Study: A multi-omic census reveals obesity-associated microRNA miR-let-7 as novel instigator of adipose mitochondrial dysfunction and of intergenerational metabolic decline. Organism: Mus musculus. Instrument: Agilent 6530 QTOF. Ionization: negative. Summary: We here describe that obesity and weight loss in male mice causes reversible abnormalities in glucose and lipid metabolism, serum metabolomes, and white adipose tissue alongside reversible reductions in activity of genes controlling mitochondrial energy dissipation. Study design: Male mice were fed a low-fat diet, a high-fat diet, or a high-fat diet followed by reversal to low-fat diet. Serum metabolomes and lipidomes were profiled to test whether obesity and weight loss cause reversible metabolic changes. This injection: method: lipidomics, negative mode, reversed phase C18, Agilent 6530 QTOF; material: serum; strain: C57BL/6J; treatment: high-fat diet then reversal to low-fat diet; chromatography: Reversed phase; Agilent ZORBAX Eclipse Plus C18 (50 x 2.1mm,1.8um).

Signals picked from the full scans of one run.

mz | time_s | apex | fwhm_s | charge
395.388 | 412 | 7.1e3 | 14 | 1
874.661 | 412 | 6.2e3 | 10 | -
579.392 | 417 | 5.4e3 | 18 | -
874.679 | 417 | 4.5e3 | 8 | -
859.688 | 418 | 1.0e4 | 9 | 1
896.643 | 419 | 3.1e4 | 7 | 1
924.673 | 419 | 2.5e4 | 8 | 1
782.650 | 419 | 1.1e5 | 7 | 1
842.671 | 419 | 8.3e4 | 7 | 1
818.626 | 419 | 3.1e4 | 7 | 1
864.652 | 419 | 5.1e3 | 7 | 1
828.655 | 419 | 4.9e3 | 7 | 1
902.692 | 420 | 5.4e3 | 7 | 1
942.644 | 420 | 6.4e3 | 7 | 1
814.676 | 421 | 5.5e3 | 6 | 1
845.651 | 422 | 2.2e4 | 10 | 1
811.674 | 422 | 3.4e3 | 7 | -
898.691 | 423 | 1.0e4 | 7 | -
952.696 | 423 | 3.8e3 | 7 | -
928.705 | 423 | 5.1e3 | 8 | 1
854.671 | 423 | 4.0e3 | 8 | 1
868.687 | 424 | 6.7e4 | 7 | 1
922.659 | 424 | 2.4e4 | 7 | 1
968.650 | 424 | 5.4e3 | 8 | 1
890.669 | 424 | 4.1e3 | 8 | 1
808.666 | 424 | 8.5e4 | 7 | 1
844.652 | 424 | 3.0e4 | 6 | -
950.691 | 424 | 1.8e4 | 7 | 1
802.575 | 424 | 1.0e4 | 7 | 1
899.698 | 424 | 6.2e3 | 7 | -
778.574 | 427 | 8.7e3 | 7 | 1
756.589 | 427 | 4.5e3 | 8 | 1
845.671 | 428 | 9.9e3 | 4 | -
654.598 | 429 | 3.9e3 | 11 | -
804.589 | 429 | 1.2e4 | 8 | 1
680.615 | 429 | 5.4e3 | 17 | 1
780.589 | 430 | 1.3e4 | 7 | 1
652.586 | 431 | 1.2e4 | 7 | 1
628.542 | 432 | 3.6e3 | 7 | 1
1175.776 | 432 | 1.3e4 | 8 | 1
654.569 | 438 | 6.1e3 | 13 | 1
678.602 | 438 | 2.1e4 | 13 | 1
955.708 | 438 | 5.6e3 | 8 | 1
732.577 | 438 | 4.1e3 | 13 | 1
873.705 | 439 | 2.4e4 | 8 | 1
796.666 | 439 | 2.2e4 | 8 | 1
910.662 | 439 | 6.3e3 | 8 | 1
938.689 | 439 | 5.4e3 | 8 | 1
833.644 | 439 | 4.0e3 | 7 | 1
859.671 | 439 | 3.8e3 | 10 | 1
856.687 | 440 | 1.7e4 | 8 | 1
828.691 | 441 | 7.6e3 | 8 | 1
832.642 | 441 | 6.6e3 | 9 | -
826.676 | 445 | 4.6e3 | 7 | 1
694.632 | 446 | 3.3e3 | 12 | 1
699.631 | 448 | 5.4e3 | 8 | -
681.584 | 448 | 4.0e3 | 18 | -
752.601 | 449 | 4.8e3 | 7 | 1
638.607 | 449 | 6.5e3 | 7 | 1
698.629 | 450 | 1.1e4 | 7 | -
758.603 | 450 | 5.9e3 | 8 | 1
674.583 | 450 | 4.2e3 | 7 | 1
680.584 | 450 | 6.2e3 | 7 | -
707.596 | 450 | 3.5e3 | 7 | 1
704.617 | 451 | 1.9e4 | 7 | 1
668.614 | 452 | 3.8e3 | 10 | -
724.644 | 453 | 1.6e4 | 7 | 1
666.605 | 453 | 9.1e3 | 7 | 1
664.623 | 453 | 8.7e3 | 7 | 1
727.623 | 453 | 3.5e3 | 7 | 1
700.603 | 454 | 6.8e3 | 7 | 1
778.616 | 454 | 7.4e3 | 7 | 1
692.618 | 458 | 9.6e3 | 7 | 1
810.681 | 459 | 4.5e4 | 7 | 1
846.658 | 459 | 1.6e4 | 7 | 1
873.684 | 459 | 9.6e3 | 7 | 1
900.713 | 459 | 5.2e3 | 7 | 1
870.702 | 459 | 3.4e4 | 7 | 1
924.674 | 459 | 1.4e4 | 7 | 1
952.705 | 459 | 1.1e4 | 7 | 1
970.666 | 459 | 4.8e3 | 7 | 1
849.660 | 460 | 3.5e3 | 7 | -
984.741 | 461 | 4.1e3 | 7 | 1
960.742 | 464 | 3.3e3 | 8 | 1
265.147 | 468 | 3.6e3 | 136 | -
688.600 | 469 | 3.4e3 | 8 | 1
712.644 | 469 | 9.2e3 | 7 | 1
652.622 | 469 | 6.1e3 | 6 | 1
529.461 | 470 | 3.2e5 | 8 | 1
986.757 | 470 | 3.9e3 | 7 | 1
680.619 | 472 | 1.6e5 | 6 | 1
620.597 | 472 | 1.9e4 | 6 | 1
734.590 | 472 | 1.0e4 | 7 | 1
666.602 | 472 | 5.8e3 | 6 | 1
656.573 | 472 | 3.6e4 | 6 | 1
711.627 | 473 | 3.7e3 | 11 | -
683.597 | 475 | 2.7e4 | 10 | -
684.591 | 476 | 2.0e4 | 8 | 1
737.646 | 476 | 3.9e3 | 7 | -
706.634 | 476 | 1.6e5 | 7 | 1
646.612 | 476 | 2.0e4 | 7 | 1
760.606 | 476 | 1.5e4 | 8 | 1
682.595 | 477 | 4.4e4 | 6 | -
709.615 | 477 | 2.0e4 | 7 | 1
736.643 | 477 | 7.1e3 | 7 | -
527.445 | 483 | 3.8e4 | 8 | 1
682.619 | 485 | 1.1e4 | 6 | 1
702.615 | 488 | 4.4e3 | 8 | 1
726.659 | 489 | 1.2e4 | 8 | 1
666.638 | 489 | 7.0e3 | 8 | 1
780.632 | 489 | 5.1e3 | 9 | 1
752.675 | 490 | 3.7e3 | 9 | 1
709.645 | 490 | 3.7e3 | 6 | -
670.589 | 491 | 1.2e4 | 8 | 1
697.617 | 491 | 7.2e3 | 7 | 1
1012.773 | 491 | 4.4e3 | 7 | 1
694.634 | 492 | 4.0e4 | 8 | 1
634.613 | 492 | 6.0e3 | 7 | 1
748.606 | 492 | 5.2e3 | 9 | 1
988.773 | 493 | 3.8e3 | 8 | 1
736.678 | 503 | 3.3e3 | 10 | -
708.649 | 510 | 1.1e5 | 7 | 1
711.631 | 510 | 1.6e4 | 7 | 1
738.660 | 510 | 5.8e3 | 8 | 1
684.605 | 511 | 3.2e4 | 7 | 1
648.628 | 511 | 1.5e4 | 7 | 1
762.621 | 511 | 1.3e4 | 8 | 1
141.112 | 520 | 2.8e4 | 2 | -
724.678 | 521 | 3.7e3 | 10 | -
722.665 | 524 | 4.4e3 | 11 | 1
738.696 | 537 | 5.2e3 | 8 | 1
141.113 | 538 | 2.9e4 | 10 | -
141.112 | 547 | 2.9e4 | 8 | -
374.992 | 601 | 3.3e3 | 216 | -
538.998 | 612 | 3.8e3 | 320 | -
283.031 | 615 | 3.6e3 | 32 | -
422.130 | 627 | 3.3e3 | 256 | -
456.995 | 628 | 3.3e3 | 319 | -
321.000 | 634 | 3.3e3 | 53 | -
305.213 | 653 | 3.7e3 | 45 | -
283.031 | 658 | 3.3e3 | 23 | -
277.183 | 670 | 3.9e3 | 42 | -
305.214 | 680 | 6.1e3 | 41 | -
265.147 | 680 | 5.7e3 | 54 | 1
283.031 | 682 | 3.6e3 | 22 | -
283.031 | 708 | 3.8e3 | 38 | -
113.071 | 712 | 3.3e3 | 6 | -
305.216 | 751 | 4.2e3 | 3 | -
387.194 | 753 | 3.5e3 | 3 | -
288.012 | 769 | 4.3e3 | 20 | -
656.883 | 786 | 4.5e3 | 2 | -
792.859 | 786 | 4.3e3 | 2 | -
288.013 | 812 | 5.5e3 | 3 | -
288.011 | 828 | 5.9e3 | 14 | -
447.017 | 836 | 3.7e3 | 18 | -
